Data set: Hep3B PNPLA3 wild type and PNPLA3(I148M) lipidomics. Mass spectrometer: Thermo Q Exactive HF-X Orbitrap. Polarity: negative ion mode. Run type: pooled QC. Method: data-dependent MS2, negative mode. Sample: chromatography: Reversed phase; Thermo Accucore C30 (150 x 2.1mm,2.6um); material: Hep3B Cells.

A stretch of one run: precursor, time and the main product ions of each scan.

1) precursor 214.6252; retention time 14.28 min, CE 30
strong (>30%): 51.6264 54.7683 93.0821 100.3421 158.5117 170.8434

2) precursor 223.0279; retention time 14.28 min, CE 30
strong (>30%): 211.1772 223.0278
medium (5-30%): 62.0091 78.0788 78.8751 135.1726 146.8978 147.8580 161.8848 162.8923 190.8879 211.1605 211.1852

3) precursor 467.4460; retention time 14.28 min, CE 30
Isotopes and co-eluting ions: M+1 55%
strong (>30%): 211.1494 211.1621 211.1773
medium (5-30%): 84.9394 164.8857 267.7476 302.8197 309.8087 399.3182 422.4641 458.7050

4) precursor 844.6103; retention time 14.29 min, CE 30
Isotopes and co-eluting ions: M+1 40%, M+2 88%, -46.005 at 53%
strong (>30%): 62.0859 302.8318
medium (5-30%): 63.9098 67.9910 184.1080 312.3556 337.3111 551.6868 623.3917 702.2198 702.8168 760.9918

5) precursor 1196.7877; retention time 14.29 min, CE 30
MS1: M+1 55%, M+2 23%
strong (>30%): 302.8353 704.5479
medium (5-30%): 88.8601 93.9818 126.8850 154.1965 170.1541 199.0944 209.1794 212.9995 271.7694 283.3274 332.2635 398.4727 418.9953 599.8500 1014.7606 1119.8104

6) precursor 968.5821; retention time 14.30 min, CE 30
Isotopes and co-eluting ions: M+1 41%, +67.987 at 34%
strong (>30%): 101.0174 112.9843 113.1135 302.8202 302.8432 333.3821 613.5013 704.5575

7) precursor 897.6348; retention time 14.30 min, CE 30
strong (>30%): 302.8321
medium (5-30%): 106.1044 107.8878 174.8802 186.9352 421.4349 604.6362 741.7948 751.2994

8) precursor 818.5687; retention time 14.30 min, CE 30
strong (>30%): 57.0828 62.0768 110.0522 269.2488 281.2477 302.8200 302.8414 311.2953 438.3024 563.0309 584.4053

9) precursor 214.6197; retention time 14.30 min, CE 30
strong (>30%): 52.6919 54.3213 60.2796 70.6020 73.7627 86.9842 121.6179 130.5711 133.2843 135.3495 162.3156 162.4374 173.7584

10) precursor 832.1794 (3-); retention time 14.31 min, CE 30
strong (>30%): 255.2327 309.2797 772.5851
medium (5-30%): 281.2487 534.3566
weak (<5%): 771.6307

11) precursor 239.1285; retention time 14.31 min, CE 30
strong (>30%): 214.1900 223.0280
medium (5-30%): 55.0056 76.0823 120.9246 133.8948 154.8676 170.1896 195.1384 197.8328 214.1756

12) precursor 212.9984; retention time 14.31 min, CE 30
strong (>30%): 168.9885
weak (<5%): 56.9764 65.9732 128.9223 189.0536 193.0086

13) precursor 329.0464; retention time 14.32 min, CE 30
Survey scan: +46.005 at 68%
strong (>30%): 71.9239 85.0744 216.8627 263.7297 309.0416

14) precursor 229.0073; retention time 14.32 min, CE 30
strong (>30%): 112.9845 182.9881
medium (5-30%): 68.9946 80.9521 110.1469
weak (<5%): 51.0644 127.8713

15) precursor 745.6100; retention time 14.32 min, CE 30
strong (>30%): 255.2323 256.2360 309.2798 310.2828
medium (5-30%): 54.9358 62.0912 85.9288 140.0108 281.2485 282.2519 302.8180 302.8388 335.1829 371.3802 450.4854 454.0964 456.2575 517.9921

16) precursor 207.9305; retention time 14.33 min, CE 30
strong (>30%): 57.0313 57.6275 75.2309 75.3050 77.1562 82.2281 91.5344 147.2537

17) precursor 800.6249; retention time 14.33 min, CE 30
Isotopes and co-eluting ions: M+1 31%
strong (>30%): 210.9767 210.9896
medium (5-30%): 56.0075 67.8831 142.9462 302.8275 406.8424 450.0143 467.8698 547.1207 549.9518 739.6279

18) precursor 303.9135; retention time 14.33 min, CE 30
strong (>30%): 62.0637 126.1698 146.0750 155.8791 245.1882

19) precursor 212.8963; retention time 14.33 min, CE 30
strong (>30%): 168.9886
weak (<5%): 67.1855 73.8057 77.6939 117.4782 143.3707

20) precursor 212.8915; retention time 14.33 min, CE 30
strong (>30%): 168.9886
weak (<5%): 87.9509 132.8280

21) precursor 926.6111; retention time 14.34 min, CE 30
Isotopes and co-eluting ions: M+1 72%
strong (>30%): 112.9844 191.2108 214.9293 214.9405 316.7456 588.9617 630.0497 776.0158

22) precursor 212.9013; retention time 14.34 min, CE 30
strong (>30%): 168.9885
weak (<5%): 61.9717 166.9929

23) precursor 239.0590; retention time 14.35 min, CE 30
strong (>30%): 195.1379 214.8969 223.0278
medium (5-30%): 53.9569 58.9818 61.0629 69.8776 75.0183 78.9899 86.9221 122.8652 152.1709 214.8863

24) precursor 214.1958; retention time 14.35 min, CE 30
strong (>30%): 59.0722 116.9123 167.1695 173.9037

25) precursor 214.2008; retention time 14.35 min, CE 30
strong (>30%): 60.3120 75.6050 81.9288 88.4403 96.3001 103.3486 121.9361 132.1934 137.5880 159.3785

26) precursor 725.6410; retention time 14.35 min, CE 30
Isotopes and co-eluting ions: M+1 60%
strong (>30%): 62.0600 65.0229 122.8724 151.9636 200.7610 276.0497 302.8200 302.8412 427.1553 550.0994 609.7826

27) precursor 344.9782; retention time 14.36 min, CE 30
strong (>30%): 62.0746 215.1427 273.8100 280.9832 302.8195 302.8382 324.7306

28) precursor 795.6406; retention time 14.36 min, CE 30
strong (>30%): 168.0423 214.9470
medium (5-30%): 78.9578 144.1648 175.8886 257.8766 260.1112 326.3526 411.3701 453.3745 565.9617 617.9465 672.6791 718.7313 784.1078 795.6364

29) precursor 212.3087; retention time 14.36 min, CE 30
strong (>30%): 168.9885
weak (<5%): 102.0126 107.8434 121.9304 168.1452

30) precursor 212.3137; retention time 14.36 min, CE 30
strong (>30%): 168.9886
weak (<5%): 104.0785 143.1717 151.1121

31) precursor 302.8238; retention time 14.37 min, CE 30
strong (>30%): 112.1525 118.8876 212.8960 212.9105 215.1594 258.1917 262.9700
medium (5-30%): 168.0140

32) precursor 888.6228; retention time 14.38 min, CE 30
strong (>30%): 112.8415 302.8236 343.7177 445.4530 449.9202 479.9480 575.5958 888.6255

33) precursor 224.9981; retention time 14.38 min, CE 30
strong (>30%): 111.0051 224.9983
medium (5-30%): 87.0732 121.0576 130.9914 145.8965 181.0069

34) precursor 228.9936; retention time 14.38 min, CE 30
strong (>30%): 112.9845 182.9879
medium (5-30%): 50.9333 59.0515 68.9947 84.9897 135.8897 142.1337 192.9647 207.9943

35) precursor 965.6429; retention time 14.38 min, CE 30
strong (>30%): 214.8827 302.8281
medium (5-30%): 98.1091 159.1476 264.2680 283.2655 318.9532 380.7635 386.3406 631.5881 678.7382 938.2227

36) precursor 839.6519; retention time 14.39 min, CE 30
strong (>30%): 214.8786 281.2482 302.8300 470.8182 483.1850 635.7640 654.3590 768.7458
medium (5-30%): 90.0801 106.9864 166.0426 277.1809 311.3683

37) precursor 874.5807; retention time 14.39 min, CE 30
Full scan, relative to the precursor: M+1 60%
strong (>30%): 112.9845 302.8238 302.8446
medium (5-30%): 62.0898 105.9477 307.9341 787.0407

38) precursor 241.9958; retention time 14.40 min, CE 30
strong (>30%): 213.6376 213.6489
medium (5-30%): 55.4028 60.5061 62.2211 230.6538

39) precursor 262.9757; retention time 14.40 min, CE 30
strong (>30%): 57.9054 123.0180 133.0536 193.1980 247.9950

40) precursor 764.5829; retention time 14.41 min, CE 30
strong (>30%): 255.2324 302.8254 302.8459
medium (5-30%): 62.0662 110.8565 141.8319 205.9504 214.0584 370.2507 589.8440 670.3622 721.6638 733.6093

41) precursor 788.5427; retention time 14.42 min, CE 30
strong (>30%): 62.0777 283.2636 302.8258 550.4274 702.4927
medium (5-30%): 342.6900 527.4252 578.0229 599.7802 689.8277 702.5512 737.3463

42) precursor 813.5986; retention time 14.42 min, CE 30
strong (>30%): 112.9843 302.8276
medium (5-30%): 66.0723 75.0170 83.8721 138.9209 200.8089 281.2491 302.1748 430.1477 557.7415 603.2926 702.5486 702.6121 722.6526 728.8035 763.9255 787.7914

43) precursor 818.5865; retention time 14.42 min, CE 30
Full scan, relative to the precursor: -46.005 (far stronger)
strong (>30%): 281.2480 302.8252 302.8471
medium (5-30%): 113.0739 116.1227 126.1538 128.0913 141.8376 143.1872 178.2220 186.2098 302.1602 467.8765 556.2242 624.0620 677.4292 702.6051

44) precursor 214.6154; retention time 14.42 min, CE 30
strong (>30%): 71.0902 78.0528 137.0094 151.0193 171.2014

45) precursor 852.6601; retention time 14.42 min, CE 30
strong (>30%): 302.8231 417.7312 702.4225 811.7051
medium (5-30%): 60.8862 62.0851 85.9023 177.9938 235.1990 272.3095 289.2842 333.9151 338.3276 460.7898 754.1483

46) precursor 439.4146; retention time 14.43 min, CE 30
strong (>30%): 55.9011 72.0773 151.9242 185.7863 188.9711 207.8238 212.1685 236.1591 284.0515 302.8343

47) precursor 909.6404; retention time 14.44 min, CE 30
strong (>30%): 302.8344 862.0786
medium (5-30%): 98.9475 267.3206 362.6695 377.4027 379.3885 524.6797 703.5682

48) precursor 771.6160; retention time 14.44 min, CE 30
strong (>30%): 281.2484 282.2519 309.2796 310.2832
medium (5-30%): 140.0108 302.8266
weak (<5%): 196.0370

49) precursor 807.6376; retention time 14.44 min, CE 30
strong (>30%): 211.2654 255.2327 256.2361 283.2643
medium (5-30%): 224.0687 284.2679 302.8198 302.8372 559.8082
weak (<5%): 61.0152 134.0176 211.2549 356.9776 376.4326 535.8445

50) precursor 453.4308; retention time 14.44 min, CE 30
strong (>30%): 211.2619
medium (5-30%): 62.9595 124.8743 211.2492 302.8221 302.8411 309.1355 337.6526 379.8645 407.3034 453.4329

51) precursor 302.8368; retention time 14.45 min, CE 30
strong (>30%): 62.0731 302.8354
medium (5-30%): 59.0187 110.0682 110.0734

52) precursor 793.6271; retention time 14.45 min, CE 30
strong (>30%): 112.9848 118.0157 142.1265 302.8195 302.8407 323.2215 701.7281 760.2568

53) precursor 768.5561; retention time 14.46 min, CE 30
strong (>30%): 302.8256 718.2812
medium (5-30%): 97.9224 133.9023 207.0860 302.8465 305.2478 324.8601 354.4106 356.0912 516.4901 620.9437 718.3559

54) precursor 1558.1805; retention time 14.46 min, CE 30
strong (>30%): 281.2485
medium (5-30%): 272.2794 283.2642 302.8193 302.8369 309.2787 335.8878 625.7608 963.0291 1434.7365
weak (<5%): 117.5992 151.3969 187.3895 237.6348 251.6983 267.7320 361.7194 393.7150

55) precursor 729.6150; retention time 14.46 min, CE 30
strong (>30%): 302.8339 701.9724
medium (5-30%): 62.0625 147.1357 162.0889 162.1878 165.8571 213.7627 263.8948 264.2274 369.1266 721.5628

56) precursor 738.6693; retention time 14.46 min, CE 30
strong (>30%): 62.0621 82.8785 92.0947 117.0010 151.0205 180.8513 187.0262 206.2547 221.1600 229.7459 274.1658 302.8210 302.8435 371.0918 469.3931 495.4165

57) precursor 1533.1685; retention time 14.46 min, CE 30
strong (>30%): 281.2488 283.2639 302.8286
medium (5-30%): 106.3894 167.7374 173.0824 196.7072 282.2520 705.5549 1194.4133 1425.8832 1525.6379

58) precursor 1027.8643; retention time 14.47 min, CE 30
strong (>30%): 118.0706 251.2708 277.8881 302.8367 422.1281 434.2883 922.9449 959.0491 994.1810
medium (5-30%): 74.0536 175.1336 183.8597 466.0280

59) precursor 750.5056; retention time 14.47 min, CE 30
strong (>30%): 54.9967 126.1350 148.8129 225.9688 253.8453 302.8198 302.8407 404.8508 561.9219 585.7745

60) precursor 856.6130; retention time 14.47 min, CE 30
strong (>30%): 168.0423 796.6420
medium (5-30%): 78.9579 102.9454 111.1477 125.0309 136.0664 156.8001 169.9574 170.9980 227.8827 302.8255 305.2475 346.8066 424.3031 701.8600 702.2206 739.1500
